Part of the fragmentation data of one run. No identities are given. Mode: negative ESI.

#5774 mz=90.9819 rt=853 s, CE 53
(51.778 : 1000)

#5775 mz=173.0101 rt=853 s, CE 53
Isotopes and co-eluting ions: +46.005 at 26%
(91.992 : 1000) (115.123 : 399) (138.931 : 549) (146.162 : 442) (154.949 : 653)

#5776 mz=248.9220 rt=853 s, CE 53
(81.019 : 619) (91.989 : 1000) (99.927 : 829) (242.811 : 621)

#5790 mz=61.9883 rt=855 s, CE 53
(61.988 : 1000)

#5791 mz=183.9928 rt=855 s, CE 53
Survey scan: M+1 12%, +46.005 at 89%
(68.996 : 1000) (69.999 : 527) (79.950 : 86) (84.960 : 102) (113.990 : 198)

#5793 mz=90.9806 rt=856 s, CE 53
(52.550 : 807) (55.818 : 920) (70.469 : 842) (82.661 : 915) (83.095 : 1000) (89.265 : 953)

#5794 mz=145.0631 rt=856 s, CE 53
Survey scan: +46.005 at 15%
(50.709 : 525) (51.190 : 482) (51.321 : 528) (52.391 : 493) (62.392 : 550) (76.482 : 649) (91.993 : 1000)

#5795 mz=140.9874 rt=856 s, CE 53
(62.275 : 857) (64.697 : 917) (64.777 : 833) (70.577 : 828) (139.226 : 1000)

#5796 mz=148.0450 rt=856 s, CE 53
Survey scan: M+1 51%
(52.908 : 633) (125.948 : 1000) (140.904 : 835) (143.828 : 915)

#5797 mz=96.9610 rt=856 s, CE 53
(78.959 : 1000) (79.958 : 266) (91.988 : 43) (91.994 : 79) (96.961 : 594)

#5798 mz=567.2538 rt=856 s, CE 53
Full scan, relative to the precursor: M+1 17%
(54.057 : 248) (55.989 : 252) (70.007 : 288) (78.960 : 323) (83.089 : 286) (91.987 : 533) (91.994 : 1000) (107.881 : 295) (117.152 : 296)

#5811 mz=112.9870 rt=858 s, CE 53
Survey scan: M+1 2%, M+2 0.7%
(68.996 : 1000) (79.958 : 59)

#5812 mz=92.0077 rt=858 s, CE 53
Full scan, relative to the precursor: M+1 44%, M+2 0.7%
(51.499 : 1000) (52.748 : 823) (78.242 : 946) (82.515 : 924) (83.528 : 851)

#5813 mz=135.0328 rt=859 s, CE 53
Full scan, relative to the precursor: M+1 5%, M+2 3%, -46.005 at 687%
(65.015 : 485) (66.010 : 161) (89.025 : 150) (91.988 : 89) (91.993 : 142) (92.026 : 1000) (135.033 : 513)

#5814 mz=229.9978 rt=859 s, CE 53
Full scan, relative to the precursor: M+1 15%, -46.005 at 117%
(68.996 : 1000) (69.999 : 343) (91.992 : 120) (112.988 : 140) (113.991 : 146) (115.025 : 111) (150.890 : 92) (153.939 : 104) (199.012 : 121)

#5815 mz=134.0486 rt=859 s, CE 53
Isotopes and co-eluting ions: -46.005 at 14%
(107.038 : 378) (134.049 : 1000)

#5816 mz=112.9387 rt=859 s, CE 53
(68.996 : 1000) (79.958 : 52) (112.939 : 58)

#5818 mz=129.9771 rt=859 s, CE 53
(61.988 : 1000) (75.023 : 96) (87.940 : 119) (91.989 : 160) (91.994 : 249) (108.907 : 133) (112.994 : 109)

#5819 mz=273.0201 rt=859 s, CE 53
(52.562 : 438) (55.864 : 461) (61.456 : 428) (68.996 : 1000) (105.839 : 534) (112.751 : 556) (121.834 : 450) (200.353 : 567) (234.952 : 544)

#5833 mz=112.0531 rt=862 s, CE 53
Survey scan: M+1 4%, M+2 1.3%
(53.311 : 17) (67.017 : 20) (86.428 : 21) (104.997 : 21) (112.053 : 1000)

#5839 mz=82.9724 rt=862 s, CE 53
(54.010 : 928) (74.041 : 1000)

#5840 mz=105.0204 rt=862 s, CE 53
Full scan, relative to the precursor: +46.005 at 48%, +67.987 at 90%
(59.014 : 1000) (65.755 : 165) (78.768 : 176)

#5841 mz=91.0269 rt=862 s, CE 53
(50.475 : 749) (50.711 : 753) (68.281 : 1000)

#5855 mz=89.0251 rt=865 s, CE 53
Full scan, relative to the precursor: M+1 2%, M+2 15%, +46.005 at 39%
(52.410 : 14) (68.626 : 19) (71.014 : 24) (87.010 : 24) (89.025 : 1000)

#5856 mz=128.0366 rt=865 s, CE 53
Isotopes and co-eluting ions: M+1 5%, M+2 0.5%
(54.839 : 33) (57.673 : 38) (65.418 : 32) (81.428 : 38) (128.037 : 1000)

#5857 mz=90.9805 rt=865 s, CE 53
(51.401 : 714) (64.109 : 782) (68.369 : 1000)

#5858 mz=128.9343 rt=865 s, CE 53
(56.063 : 210) (59.897 : 236) (72.106 : 194) (84.944 : 1000) (120.121 : 213)

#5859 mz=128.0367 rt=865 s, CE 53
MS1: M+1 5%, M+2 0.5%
(55.953 : 322) (56.191 : 231) (57.381 : 350) (84.944 : 1000) (93.965 : 264) (95.527 : 351)

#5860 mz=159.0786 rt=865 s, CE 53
(68.633 : 1000) (69.527 : 842) (82.586 : 955) (92.802 : 852) (115.927 : 979)

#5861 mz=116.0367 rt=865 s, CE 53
(54.639 : 774) (59.158 : 763) (65.260 : 857) (98.204 : 1000)

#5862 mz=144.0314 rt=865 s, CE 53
(59.024 : 817) (78.093 : 949) (90.086 : 853) (91.955 : 1000)

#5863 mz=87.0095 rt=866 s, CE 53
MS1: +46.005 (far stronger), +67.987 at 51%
(72.070 : 843) (82.306 : 822) (87.010 : 1000)

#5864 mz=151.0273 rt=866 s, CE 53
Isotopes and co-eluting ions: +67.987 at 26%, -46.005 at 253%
(57.165 : 670) (61.900 : 521) (69.074 : 663) (69.426 : 706) (82.542 : 619) (89.576 : 679) (143.244 : 685) (151.028 : 1000)

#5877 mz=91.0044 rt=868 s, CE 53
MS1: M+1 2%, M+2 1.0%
(50.075 : 968) (50.983 : 669) (53.984 : 845) (56.068 : 772) (58.964 : 783) (76.021 : 858) (78.883 : 1000) (84.046 : 769)

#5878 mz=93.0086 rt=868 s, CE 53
(60.076 : 974) (65.036 : 854) (85.945 : 1000)

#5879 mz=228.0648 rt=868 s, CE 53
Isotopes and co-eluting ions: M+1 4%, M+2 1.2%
(78.959 : 1000) (148.133 : 32) (168.044 : 97)

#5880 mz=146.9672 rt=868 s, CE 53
(61.988 : 1000) (91.990 : 65) (106.987 : 32) (110.058 : 36) (132.972 : 31)

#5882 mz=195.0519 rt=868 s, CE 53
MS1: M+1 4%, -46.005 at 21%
(59.014 : 521) (75.009 : 1000) (83.066 : 308) (91.993 : 320) (195.051 : 442)

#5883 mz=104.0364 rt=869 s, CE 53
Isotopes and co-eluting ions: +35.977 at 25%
(57.238 : 224) (59.286 : 289) (66.799 : 231) (72.009 : 367) (74.025 : 1000) (85.747 : 257) (87.630 : 223) (104.036 : 448)

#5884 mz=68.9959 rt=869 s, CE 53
(51.346 : 888) (54.203 : 913) (56.001 : 870) (56.508 : 906) (62.035 : 1000)

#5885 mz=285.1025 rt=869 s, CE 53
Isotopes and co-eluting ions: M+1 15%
(81.473 : 745) (89.028 : 822) (91.989 : 1000) (241.866 : 917)

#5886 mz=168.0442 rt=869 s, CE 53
(56.901 : 35) (61.312 : 35) (63.586 : 40) (70.113 : 39) (78.959 : 1000) (91.992 : 56)

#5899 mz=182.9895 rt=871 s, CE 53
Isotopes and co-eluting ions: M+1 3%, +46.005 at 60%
(68.996 : 1000) (112.987 : 235)

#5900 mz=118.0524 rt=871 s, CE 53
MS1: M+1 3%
(72.010 : 337) (74.025 : 1000) (94.951 : 133) (118.053 : 302)

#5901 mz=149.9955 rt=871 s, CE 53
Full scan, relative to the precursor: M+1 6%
(56.080 : 540) (91.990 : 1000) (92.975 : 506) (106.114 : 459) (149.996 : 665)

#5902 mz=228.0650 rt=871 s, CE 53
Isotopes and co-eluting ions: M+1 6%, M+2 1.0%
(68.996 : 1000) (78.960 : 67) (112.987 : 264) (182.990 : 71)

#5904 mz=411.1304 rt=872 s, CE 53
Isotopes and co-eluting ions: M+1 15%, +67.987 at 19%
(71.058 : 62) (78.959 : 1000) (95.006 : 69) (117.874 : 78) (202.070 : 65) (367.057 : 68)

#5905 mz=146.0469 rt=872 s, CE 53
(54.339 : 524) (98.339 : 685) (102.057 : 1000) (106.706 : 604) (120.858 : 602)

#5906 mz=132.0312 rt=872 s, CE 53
(81.212 : 685) (88.041 : 1000)

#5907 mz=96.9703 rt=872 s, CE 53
(78.959 : 1000) (79.958 : 359) (91.990 : 67)

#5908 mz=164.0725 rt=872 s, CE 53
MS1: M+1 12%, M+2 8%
(69.524 : 952) (69.757 : 997) (75.759 : 908) (91.990 : 1000) (107.652 : 984) (124.224 : 915) (135.089 : 994)

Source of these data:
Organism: Mus musculus
MS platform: Thermo Q Exactive Orbitrap
Run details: treatment: intracerebroventricular leptin; time: 4 h after injection; dose: 3 µg per mouse; material: duodenum intestinal content; sample source: Intestinal content; treatment group: Leptin
Dataset: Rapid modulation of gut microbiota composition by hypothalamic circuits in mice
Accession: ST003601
